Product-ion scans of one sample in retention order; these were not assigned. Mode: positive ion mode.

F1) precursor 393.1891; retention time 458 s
Product m/z  I
107.085      269
119.085      271
123.080      245
161.095      241
255.136      241
297.146      255
301.142      257
315.158      274
347.184      275
357.205      233
361.163      334
375.174      370
375.222      270
393.184      999

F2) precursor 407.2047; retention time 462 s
Product m/z  I
95.085       356
107.085      373
119.085      316
123.080      291
135.080      301
147.080      270
151.075      338
175.111      273
311.162      353
329.174      295
371.184      343
375.178      366
389.192      509
407.209      999

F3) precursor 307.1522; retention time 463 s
Product m/z  I
171.116      301
173.096      295
187.111      404
201.126      390
229.121      629
233.116      317
247.096      300
247.132      676
257.116      404
261.147      304
275.126      999
289.142      376
289.178      395
307.151      978

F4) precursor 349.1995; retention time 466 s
Product m/z  I
95.085       229
173.095      238
229.122      358
243.137      259
257.151      272
271.132      301
271.166      378
285.183      268
289.142      369
313.178      226
317.136      351
331.152      288
331.188      546
349.197      999

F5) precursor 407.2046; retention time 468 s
Product m/z  I
95.085       373
107.085      395
119.085      335
123.080      285
133.100      304
135.080      389
161.096      328
283.167      348
311.163      287
329.174      286
357.168      325
375.178      461
389.193      578
407.209      999

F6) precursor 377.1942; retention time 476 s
Product m/z  I
107.085      140
119.085      135
135.080      137
239.142      149
253.158      184
281.152      168
285.146      166
299.126      144
299.162      276
331.189      175
345.168      266
359.182      285
359.221      152
377.192      999

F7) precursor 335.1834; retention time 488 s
Product m/z  I
107.085      77
119.085      86
121.101      78
159.116      82
215.105      78
243.101      76
243.136      87
257.152      124
271.167      95
275.162      123
285.148      104
303.156      174
317.173      190
335.182      999

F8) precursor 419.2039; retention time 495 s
Product m/z  I
81.070       154
95.085       188
107.085      164
109.064      164
121.101      169
135.080      152
159.116      125
161.096      158
281.153      154
341.210      124
387.179      143
401.193      191
401.231      140
419.201      999

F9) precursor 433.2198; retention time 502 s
Product m/z  I
81.070       179
95.085       197
119.085      172
121.064      183
121.101      185
123.080      236
135.080      254
145.101      223
149.096      167
159.117      178
187.112      182
415.210      251
415.251      191
433.224      999

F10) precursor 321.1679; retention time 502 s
Product m/z  I
107.085      224
119.085      219
145.101      221
187.111      265
201.127      296
229.086      225
229.121      249
243.137      395
261.147      313
271.131      228
289.141      354
303.156      381
303.193      303
321.166      999

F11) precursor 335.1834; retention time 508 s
Product m/z  I
107.085      218
119.085      200
173.095      230
215.107      184
243.137      263
257.153      325
275.126      186
275.163      325
285.147      214
289.178      248
303.121      222
303.157      410
317.173      335
335.182      999

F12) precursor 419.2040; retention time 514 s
Product m/z  I
95.085       155
107.085      173
109.065      164
119.085      227
121.101      146
123.080      161
133.101      181
135.080      168
161.096      173
281.151      150
341.173      167
387.176      209
401.233      156
419.200      999

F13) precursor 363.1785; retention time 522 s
Product m/z  I
109.064      225
135.080      294
257.152      267
271.132      245
285.147      319
285.184      330
303.157      289
303.193      249
313.178      288
331.152      366
331.189      278
345.173      351
345.203      372
363.176      999

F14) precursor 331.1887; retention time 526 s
Product m/z  I
135.080      202
151.075      192
225.127      176
253.121      252
271.131      272
271.167      328
285.148      175
285.183      339
299.126      243
299.163      349
303.194      252
313.141      264
313.178      504
331.186      999

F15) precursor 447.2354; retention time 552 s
Product m/z  I
81.070       264
95.085       137
107.085      222
109.064      133
119.085      250
121.100      280
133.101      257
149.096      135
159.116      281
173.096      133
177.091      204
411.253      145
429.265      263
447.239      999

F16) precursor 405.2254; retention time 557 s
Product m/z  I
93.070       235
95.085       271
107.085      321
119.085      208
121.101      244
123.080      211
133.100      235
135.080      205
159.116      207
200.106      251
327.195      224
373.200      257
387.213      321
405.229      999

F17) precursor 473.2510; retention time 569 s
Product m/z  I
81.070       317
95.085       292
107.085      360
109.064      253
109.101      232
119.085      270
121.101      368
123.116      304
131.085      266
135.080      258
145.101      238
147.116      256
161.059      252
473.256      999

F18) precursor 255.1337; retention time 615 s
Product m/z  I
130.158      999
156.138      106

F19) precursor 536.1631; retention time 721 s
Product m/z  I
91.057       133
149.044      139
167.055      292
223.063      40
225.042      51
239.094      80
281.050      101
283.029      75
299.060      999
344.975      166
359.027      85
415.035      111
503.106      36

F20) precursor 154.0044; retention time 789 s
Product m/z  I
89.002       557
90.000       561
90.019       112
99.006       297
101.011      999
110.016      110
112.966      290
112.978      269
113.016      205
117.959      184
119.957      227
130.977      113
130.988      382
148.976      116

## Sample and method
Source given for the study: environmental samples
MS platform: Q Exactive
Study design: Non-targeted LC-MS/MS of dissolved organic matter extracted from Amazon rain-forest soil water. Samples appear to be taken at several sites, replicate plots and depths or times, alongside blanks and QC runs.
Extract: solid phase extraction (PPL), methanol
Method: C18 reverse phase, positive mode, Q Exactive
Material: soil dissolved organic matter
Dataset: Soil DOM
Tags: DOM, Dissolved Organic Matter, Environmnetal Metabolomics, Soil
